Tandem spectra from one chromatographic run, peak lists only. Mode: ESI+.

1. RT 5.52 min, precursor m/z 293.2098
293.2135 | 100
275.2083 | 14
187.0268 | 13
179.1268 | 13
277.2227 | 12
143.0868 | 12
257.1871 | 12
274.1902 | 12
247.1686 | 11
291.1939 | 11
235.1693 | 10
181.1231 | 10
135.1124 | 9
155.1004 | 8
91.0581 | 7
123.0815 | 7
248.1991 | 7
215.1460 | 5

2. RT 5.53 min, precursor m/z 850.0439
808.0015 | 100
809.0007 | 30
511.3266 | 7
675.9866 | 7
230.1431 | 7
317.9402 | 6
676.9857 | 6
257.0550 | 6
344.1547 | 6
449.3027 | 5
848.4601 | 5
211.1478 | 5
261.1611 | 5
184.0681 | 5
277.0949 | 5
655.9943 | 5
233.1533 | 5
339.9546 | 4
191.1046 | 4
155.1471 | 4
394.3333 | 4
475.2688 | 4
185.1279 | 4
243.9311 | 4
488.2716 | 4
847.4478 | 4
800.4562 | 4
434.2550 | 4

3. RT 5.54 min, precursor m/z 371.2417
371.2367 | 100
189.1077 | 14
217.1540 | 8
237.0884 | 8
183.1005 | 8
227.1309 | 8
134.0614 | 8
249.1782 | 8
190.1158 | 7
148.1104 | 7
301.0167 | 7
109.0977 | 7
108.0563 | 6
237.1483 | 5
169.1025 | 5
171.0968 | 5
313.1968 | 5
268.2519 | 4
369.2106 | 2

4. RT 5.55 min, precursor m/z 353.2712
261.2213 | 100
201.1601 | 42
293.2107 | 26
233.2320 | 26
262.2174 | 20
164.1567 | 20
95.0848 | 18
244.2178 | 18
163.1499 | 18
197.1435 | 18
105.0697 | 17
137.1292 | 17
155.0737 | 17
301.2168 | 16
133.0995 | 15
243.2094 | 15
187.1516 | 15
147.0824 | 15
351.2142 | 14
351.1753 | 13
179.1115 | 13
302.1637 | 13
289.2179 | 13
308.2620 | 13
177.1697 | 12
117.0732 | 11
151.0725 | 11
246.2325 | 10

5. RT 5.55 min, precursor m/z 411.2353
357.2233 | 100
223.1298 | 81
83.0505 | 78
221.1371 | 70
235.1688 | 65
219.0668 | 64
391.2960 | 64
189.1163 | 63
147.0801 | 61
341.1743 | 61
393.2667 | 61
267.1734 | 58
362.2436 | 54
121.0993 | 53
275.1990 | 53
349.2071 | 52
175.1069 | 51
295.1176 | 51
409.2191 | 49
357.2855 | 46
180.0744 | 45
163.1132 | 42
375.2758 | 39
340.3631 | 35
329.1284 | 30
342.2309 | 24

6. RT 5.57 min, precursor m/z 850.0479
808.0004 | 100
850.0514 | 37
675.9777 | 11
563.9539 | 8
245.9408 | 6
809.0106 | 6
523.9501 | 6
309.1694 | 6
247.9395 | 6
359.9437 | 5
363.2311 | 5
411.9289 | 5
655.9632 | 5
307.1605 | 4
405.2175 | 4
552.0305 | 4
564.0032 | 4
668.4044 | 4
460.9818 | 4
187.1131 | 4
429.1907 | 4
235.0903 | 4
357.9599 | 4
275.1373 | 4
848.5323 | 4
243.9522 | 4
595.3426 | 4
379.2436 | 4

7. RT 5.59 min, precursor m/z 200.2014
200.2028 | 100
181.0811 | 11
183.1305 | 8
140.1060 | 6
97.0628 | 4

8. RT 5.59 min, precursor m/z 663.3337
663.3333 | 100
661.4153 | 20
437.2193 | 10
127.0889 | 10
335.1878 | 9
205.1253 | 8
661.3064 | 8
209.0508 | 8
459.2939 | 8
223.1394 | 8
514.3051 | 8
270.1610 | 7
627.3495 | 7
423.2779 | 7
363.2178 | 7
137.1285 | 7
161.0942 | 7
415.2504 | 7
151.1098 | 7
250.1144 | 7
617.3643 | 7
201.1553 | 7
645.4641 | 7
504.3856 | 7
97.1035 | 6
601.3102 | 6
333.1528 | 6
203.1454 | 6

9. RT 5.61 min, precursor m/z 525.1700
525.1744 | 100
523.3100 | 46
522.3091 | 46
107.0860 | 45
110.1037 | 33
471.3380 | 31
157.1011 | 30
251.2048 | 27
331.1878 | 27
314.2189 | 26
523.3478 | 26
263.1942 | 26
267.1493 | 25
270.2262 | 25
337.2647 | 25
97.0640 | 24
149.1324 | 24
253.1500 | 24
507.3391 | 24
235.1655 | 23
201.1654 | 22
522.3586 | 22
109.0663 | 22
353.1644 | 21
505.3377 | 21
409.2589 | 20
164.1089 | 20
195.1399 | 20

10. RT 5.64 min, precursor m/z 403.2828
403.2793 | 100
385.2664 | 15
386.2727 | 7
369.2827 | 5
321.1799 | 5
387.2354 | 5
325.2678 | 5
401.2236 | 5
224.2113 | 5
83.0531 | 4
366.3055 | 4
329.2585 | 4
169.1163 | 4
384.2692 | 4
383.3000 | 3
401.2647 | 3
360.2338 | 3
191.1422 | 3
185.1377 | 3
367.1488 | 3
221.0796 | 3
366.1099 | 3
165.1172 | 3
386.2303 | 2
175.1080 | 2
387.2791 | 1

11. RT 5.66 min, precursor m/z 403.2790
403.2807 | 100
385.2726 | 11
401.2745 | 9
263.1631 | 7
345.2951 | 6
105.0386 | 6
348.2732 | 6
180.1150 | 5
121.0649 | 5
228.1300 | 5
293.0865 | 5
401.2323 | 5
386.2691 | 4
265.1438 | 4
192.1445 | 4
201.1658 | 4
401.1892 | 4
305.1678 | 4
333.2050 | 4
361.2872 | 3
253.1516 | 3
193.1274 | 2
293.7614 | 1
365.8042 | 1
293.2231 | 1

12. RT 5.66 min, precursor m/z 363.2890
345.2852 | 100
201.1731 | 87
265.1179 | 62
269.2318 | 58
133.1053 | 57
93.0727 | 52
151.1130 | 52
84.0915 | 48
139.1064 | 45
361.2347 | 44
209.1214 | 43
167.0735 | 42
345.2288 | 42
164.0666 | 42
99.0444 | 41
315.1746 | 41
259.2020 | 40
346.2843 | 39
361.2722 | 38
141.0884 | 36
324.1996 | 35
189.1570 | 35
149.1063 | 34
327.2765 | 33
223.1630 | 31
148.0855 | 31
250.0836 | 31
328.2236 | 31

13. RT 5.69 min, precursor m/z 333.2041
333.2010 | 100
109.1015 | 23
149.0572 | 18
331.2210 | 15
297.1465 | 10
284.2923 | 9
207.1355 | 8
157.0819 | 7
273.1571 | 6
278.2214 | 6
327.0851 | 6
193.1281 | 6
316.0912 | 5
295.1280 | 5

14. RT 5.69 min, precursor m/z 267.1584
223.1346 | 100
153.0911 | 91
231.1679 | 86
248.8843 | 85
190.0893 | 65
233.1864 | 56
133.0612 | 54
251.1567 | 52
249.1361 | 47
249.2143 | 47
208.0650 | 39
250.1839 | 34
249.9286 | 19
249.1909 | 13

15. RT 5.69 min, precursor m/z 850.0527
807.9976 | 100
850.0489 | 36
808.9999 | 21
675.9950 | 19
184.0771 | 11
848.4728 | 10
847.5308 | 9
659.3350 | 9
451.9583 | 9
245.0088 | 7
328.9642 | 7
402.9258 | 7
236.1611 | 6
529.2549 | 6
847.4849 | 6
303.1685 | 5
315.1858 | 5
345.1451 | 5
179.0631 | 5
221.1486 | 5
489.1790 | 5
166.0272 | 5
319.9377 | 5
832.5334 | 5
225.0254 | 5
449.9501 | 5
455.2217 | 5
233.1455 | 5

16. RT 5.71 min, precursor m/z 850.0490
807.9952 | 100
850.0398 | 32
808.9933 | 26
477.3174 | 8
563.9695 | 7
299.9293 | 7
463.3045 | 6
307.1566 | 6
241.1914 | 6
167.1036 | 5
815.4935 | 5
847.4521 | 5
265.0999 | 5
363.2246 | 5
579.3942 | 5
669.4318 | 5
256.1883 | 5
225.0476 | 5
623.2973 | 5
225.1353 | 5
309.1620 | 5
222.1190 | 4
831.4595 | 4
265.0211 | 4
543.9727 | 4
583.9690 | 4
235.1259 | 4
377.2430 | 4

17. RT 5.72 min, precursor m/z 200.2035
183.1002 | 100
116.1045 | 78
115.9750 | 74
181.1212 | 71
182.0889 | 71
155.1063 | 21

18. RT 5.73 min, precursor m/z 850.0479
807.9999 | 100
850.0434 | 49
809.0037 | 23
563.9627 | 21
675.9667 | 20
848.4993 | 12
184.0731 | 11
676.0109 | 9
243.0971 | 9
471.9652 | 8
655.9822 | 8
833.4448 | 8
306.1793 | 8
329.1024 | 7
393.2290 | 7
467.2591 | 7
478.2817 | 7
566.9471 | 7
847.4462 | 7
319.9567 | 7
442.0008 | 6
481.3235 | 6
837.2993 | 6
233.1114 | 6
199.1221 | 6
847.3961 | 6
248.1312 | 6
830.4791 | 6

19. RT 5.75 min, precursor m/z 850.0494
808.0024 | 100
850.0554 | 45
809.0070 | 28
227.9296 | 8
431.9569 | 8
245.9429 | 7
355.0270 | 6
563.9523 | 6
175.9877 | 6
107.0521 | 6
308.9644 | 6
847.5577 | 6
220.1445 | 6
239.1686 | 5
585.2958 | 5
656.9877 | 5
381.9644 | 5
227.1263 | 5
267.0190 | 5
331.1998 | 5
490.3312 | 5
848.4568 | 5
250.9113 | 5
295.1789 | 5
363.2306 | 5
159.1230 | 5
177.1152 | 5
584.0137 | 5

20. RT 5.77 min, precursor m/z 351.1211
351.1255 | 100
349.1944 | 14
267.1589 | 10
197.1516 | 9
133.1008 | 9
253.1520 | 8
349.2461 | 8
249.1195 | 7
279.0366 | 7
95.0846 | 6
127.0621 | 6
305.1433 | 6
193.0289 | 5
223.1277 | 4
225.1092 | 4
291.1985 | 2

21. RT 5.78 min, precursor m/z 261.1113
261.1145 | 100
227.1632 | 20
191.1704 | 12

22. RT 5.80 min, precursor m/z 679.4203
679.4132 | 100
677.3864 | 27
677.3372 | 23
210.1576 | 12
293.1989 | 11
537.3701 | 11
677.4359 | 11
491.3470 | 11
271.2333 | 10
177.1103 | 10
247.1303 | 10
661.4411 | 10
658.3808 | 9
271.2081 | 9
407.2128 | 9
192.1170 | 9
197.1649 | 9
477.2954 | 9
292.2129 | 9
438.2130 | 9
417.2530 | 8
180.0797 | 8
467.2563 | 8
365.1936 | 8
179.1062 | 8
193.1525 | 8
280.1515 | 8
357.3080 | 8

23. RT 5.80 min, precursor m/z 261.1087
261.1073 | 100
159.0829 | 22
209.1521 | 19
119.0882 | 17
227.1583 | 15
238.9335 | 13

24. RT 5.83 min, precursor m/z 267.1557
267.1537 | 100
121.1010 | 13
227.1973 | 11
139.1540 | 9
251.2374 | 9
223.1967 | 9
163.0461 | 8
183.1344 | 7
125.0609 | 7
181.0795 | 6
163.1074 | 6

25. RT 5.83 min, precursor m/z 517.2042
193.0874 | 100
149.0602 | 67
515.2935 | 55
515.3666 | 55
307.1209 | 40
351.1400 | 28
233.0752 | 26
401.2262 | 23
308.1267 | 22
501.2884 | 20
95.0875 | 17
177.1355 | 17
205.1989 | 16
387.2431 | 15
135.1163 | 15
353.2812 | 15
459.2459 | 15
433.2853 | 14
261.2157 | 14
395.1195 | 14
305.0994 | 14
161.0943 | 14
249.1095 | 14
424.2552 | 13
498.2891 | 13
194.1547 | 12
480.3315 | 12
483.2970 | 12

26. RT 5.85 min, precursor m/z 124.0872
124.0857 | 100
107.0845 | 22

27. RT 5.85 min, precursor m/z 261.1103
261.1074 | 100
243.2048 | 13
217.1653 | 12
143.1096 | 11
160.0833 | 9
182.0785 | 8
184.0872 | 5

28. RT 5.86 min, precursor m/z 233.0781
233.0818 | 100
173.1349 | 16
217.1060 | 11
215.1362 | 10
109.0251 | 7

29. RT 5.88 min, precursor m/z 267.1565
109.1042 | 100
133.1028 | 93
125.0993 | 83
251.1992 | 68
249.1529 | 67
213.1312 | 42
225.0495 | 25

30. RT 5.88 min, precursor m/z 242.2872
242.2881 | 100
81.0694 | 25
109.0630 | 19
224.1360 | 18
161.1365 | 18
154.0457 | 17
125.1295 | 16
187.1579 | 16
200.2007 | 15
201.1664 | 15
223.1596 | 14
103.0722 | 13
201.1870 | 13
223.1030 | 13

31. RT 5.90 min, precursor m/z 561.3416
561.3380 | 100
559.3224 | 33
558.4869 | 20
558.3329 | 20
559.3627 | 17
230.1261 | 14
135.0774 | 14
99.0479 | 12
349.1667 | 11
205.1256 | 11
433.4814 | 11
169.1264 | 11
558.4456 | 11
235.2053 | 10
190.1656 | 10
209.1134 | 10
223.1475 | 10
233.1598 | 10
261.1860 | 10
269.2003 | 10
461.2398 | 10
471.3556 | 10
130.0726 | 10
326.2180 | 10
349.2621 | 9
431.2390 | 9
177.0835 | 9
179.1041 | 9

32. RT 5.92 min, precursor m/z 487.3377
487.3347 | 100
485.2737 | 41
159.1163 | 35
485.3122 | 33
163.1092 | 30
469.3214 | 28
277.1660 | 23
93.0688 | 21
270.1376 | 21
337.2298 | 21
173.1497 | 20
275.1416 | 19
131.0840 | 18
407.2447 | 18
165.0910 | 18
149.0982 | 17
275.1907 | 16
237.1155 | 15
293.1718 | 15
235.1738 | 14
297.2255 | 14
192.1103 | 14
265.1725 | 14
233.1676 | 14
197.1292 | 13
248.0889 | 13
293.2342 | 13
334.1062 | 13

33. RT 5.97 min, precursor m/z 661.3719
365.1392 | 100
366.1416 | 30
227.1296 | 26
318.2093 | 24
641.4230 | 21
659.3700 | 19
473.3683 | 17
319.2224 | 15
165.0897 | 14
661.3674 | 13
109.0654 | 13
317.2068 | 13
371.2427 | 12
221.1552 | 12
487.3009 | 11
195.1029 | 11
207.1731 | 11
166.1344 | 11
645.4263 | 11
605.3943 | 11
161.1307 | 11
243.1467 | 11
643.4432 | 11
223.0938 | 10
243.1786 | 10
351.2359 | 10
253.1678 | 10
627.4210 | 10

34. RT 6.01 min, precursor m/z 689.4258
687.4427 | 100
689.4216 | 92
671.4109 | 69
672.4226 | 51
483.3191 | 49
257.1523 | 40
215.1791 | 39
301.2217 | 39
381.2599 | 39
345.2322 | 37
125.0636 | 35
501.3357 | 35
243.1364 | 33
431.2997 | 33
394.2451 | 33
655.4168 | 33
687.3647 | 32
333.2367 | 31
161.0717 | 29
636.4103 | 29
231.1016 | 29
686.4219 | 29
241.1653 | 28
670.4483 | 28
111.0802 | 28
243.1963 | 28
402.1947 | 28
485.3699 | 28

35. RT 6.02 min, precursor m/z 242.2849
242.2862 | 100
223.1713 | 7
199.1252 | 6
99.0811 | 6
207.1419 | 6
188.1108 | 6
195.0988 | 5
198.1571 | 5
196.0945 | 3

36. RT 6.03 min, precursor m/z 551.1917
149.0589 | 100
193.0855 | 72
341.0992 | 22
342.1043 | 21
105.0317 | 17
150.0609 | 12
548.3585 | 11
194.0880 | 8
549.3835 | 6
221.0799 | 6
127.0740 | 6
193.1165 | 6
549.3473 | 6
283.1480 | 6
209.1503 | 5
107.0873 | 5
113.0997 | 5
111.1171 | 5
202.1105 | 4
384.1638 | 4
423.2274 | 4
182.0922 | 4
286.2593 | 4
549.0832 | 4
184.0732 | 4
240.0934 | 4
195.0851 | 4
259.1611 | 4

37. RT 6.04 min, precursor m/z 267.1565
267.1552 | 100
249.1512 | 35
111.0821 | 29
250.2321 | 21
111.1230 | 21
143.1054 | 20
167.1088 | 19
189.1550 | 17
208.1779 | 16
131.0850 | 13
137.0958 | 11
247.2105 | 10
197.1213 | 9

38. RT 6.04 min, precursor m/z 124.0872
124.0855 | 100
101.9450 | 10

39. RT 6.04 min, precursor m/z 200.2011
200.2031 | 100
125.0971 | 33
177.9822 | 9

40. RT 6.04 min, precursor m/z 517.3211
515.3603 | 100
515.3016 | 93
499.3206 | 51
401.2616 | 47
355.2912 | 41
405.2341 | 38
95.0854 | 35
265.1973 | 34
154.1050 | 31
220.1321 | 31
233.0714 | 31
445.2917 | 29
137.0976 | 29
274.1245 | 28
373.9166 | 27
452.3491 | 27
137.0637 | 26
207.0579 | 26
241.1218 | 25
136.1179 | 25
191.1076 | 24
206.1935 | 24
373.2159 | 24
377.2440 | 24
381.2765 | 23
247.1355 | 23
329.2375 | 23
468.9432 | 23

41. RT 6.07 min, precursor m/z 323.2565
323.2530 | 100
261.2191 | 37
109.1031 | 27
243.2029 | 25
262.2247 | 23
281.2597 | 22
282.2489 | 22
169.0856 | 18
321.2391 | 18
283.2616 | 18
135.1108 | 17
287.1652 | 17
294.2590 | 17
171.1210 | 15
263.2357 | 12
159.1103 | 4

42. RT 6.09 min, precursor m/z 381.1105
381.1065 | 100
364.1599 | 22
93.0684 | 20
279.1545 | 16
99.0437 | 15
297.2320 | 14
165.1294 | 14
99.0790 | 13
225.1055 | 13
226.1515 | 13
203.1225 | 13
229.1371 | 12
361.2465 | 12
261.2166 | 12
303.2324 | 11
363.2625 | 10
365.1420 | 10
361.2718 | 9
209.1562 | 7
239.1226 | 7
220.1115 | 7
363.9221 | 6
347.2828 | 5
125.0915 | 4
365.8521 | 4
309.3811 | 3

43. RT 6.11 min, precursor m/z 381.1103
381.1129 | 100
251.1211 | 11
151.1147 | 10
361.2279 | 8
281.2333 | 7
255.2205 | 7
76.9964 | 7
294.1240 | 5
379.1438 | 5
85.0631 | 4
259.1364 | 4
315.3291 | 3

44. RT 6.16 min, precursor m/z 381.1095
381.1055 | 100
379.2395 | 24
213.1006 | 19
107.0868 | 11
325.2429 | 8
155.1392 | 5
131.0854 | 4

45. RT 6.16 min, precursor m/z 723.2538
381.1071 | 100
382.1117 | 27
383.1060 | 11
365.1320 | 9
184.0710 | 8
275.1987 | 6
703.4370 | 4
365.2329 | 4
720.4554 | 4
344.2413 | 3
190.1343 | 3
721.4153 | 3
153.0844 | 3
227.1412 | 3
339.1794 | 3
546.3161 | 3
227.1243 | 3
253.1441 | 3
341.2119 | 3
385.2669 | 3
383.2345 | 3
379.2983 | 3
331.1642 | 3
367.2225 | 3
383.3041 | 3
646.4912 | 3
393.2286 | 3
149.1305 | 2

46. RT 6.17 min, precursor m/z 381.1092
381.1049 | 100
175.1492 | 18
189.1089 | 15
310.2155 | 13
94.0761 | 13
361.2719 | 12
343.2252 | 11
201.1629 | 10
137.0899 | 10
379.1992 | 10
195.1138 | 9
356.1802 | 9
363.2435 | 8
167.0642 | 8
193.0133 | 7
327.1312 | 7
183.1391 | 6
125.0597 | 6
163.1070 | 6
345.2323 | 4
245.2120 | 4

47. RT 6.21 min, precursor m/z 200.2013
200.2034 | 100
102.0973 | 20
97.1070 | 14
95.0836 | 11

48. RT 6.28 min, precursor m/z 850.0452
808.0005 | 100
850.0494 | 38
675.9896 | 21
809.0010 | 17
847.4765 | 17
848.4865 | 14
277.1751 | 12
189.1079 | 12
365.2306 | 10
559.7932 | 10
846.5216 | 10
583.9835 | 9
319.9272 | 9
563.9476 | 9
696.9866 | 9
295.2185 | 9
189.1291 | 9
669.4725 | 9
359.9515 | 8
695.9894 | 8
809.9896 | 8
237.1663 | 8
251.1574 | 8
451.3078 | 8
471.3829 | 8
553.2505 | 8
229.1507 | 7
370.2168 | 7

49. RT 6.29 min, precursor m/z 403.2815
403.2816 | 100
187.0243 | 12
215.0211 | 8
271.0791 | 6
169.0148 | 5
188.0268 | 5
401.2557 | 4
347.2887 | 3
159.0312 | 3
207.1030 | 3
183.1087 | 3
299.1466 | 3
323.1135 | 2
233.1483 | 2
165.0862 | 2
201.1799 | 2
201.1579 | 2
170.0132 | 2
372.2047 | 2
189.1400 | 2
384.3141 | 2
400.2771 | 2
123.0088 | 2
109.0999 | 2
133.0999 | 2
349.2459 | 2
361.3591 | 2
252.1960 | 2

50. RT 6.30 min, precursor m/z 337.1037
337.1061 | 100
335.2216 | 28
335.2686 | 12
321.2490 | 9
273.2623 | 9
209.1252 | 8
121.1051 | 8
235.1377 | 8
169.1263 | 7
151.1130 | 7
207.0816 | 7
319.3148 | 7
275.2040 | 7
153.0594 | 6
319.2784 | 6
100.0810 | 6
197.1921 | 6
295.2077 | 5
321.2864 | 5
273.1452 | 5
246.1828 | 4
277.2184 | 4

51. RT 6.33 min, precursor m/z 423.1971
423.1966 | 100
421.2928 | 12
407.3316 | 12
133.0835 | 12
407.3513 | 11
270.1214 | 10
228.1001 | 8
405.2876 | 8
179.1413 | 7
319.1860 | 7
183.1382 | 7
118.0459 | 7
245.2291 | 7
133.0993 | 7
408.3381 | 7
263.1765 | 7
307.1106 | 7
131.0667 | 6
379.3102 | 6
107.0867 | 6
207.1276 | 6
127.0461 | 6
201.1293 | 6
213.1609 | 6
258.1418 | 6
249.1811 | 5
229.1184 | 5
221.1328 | 5

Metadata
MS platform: maXis
Study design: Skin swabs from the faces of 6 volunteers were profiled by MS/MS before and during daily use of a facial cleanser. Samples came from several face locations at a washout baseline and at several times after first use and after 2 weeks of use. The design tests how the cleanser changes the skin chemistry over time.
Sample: run type: blank
Study: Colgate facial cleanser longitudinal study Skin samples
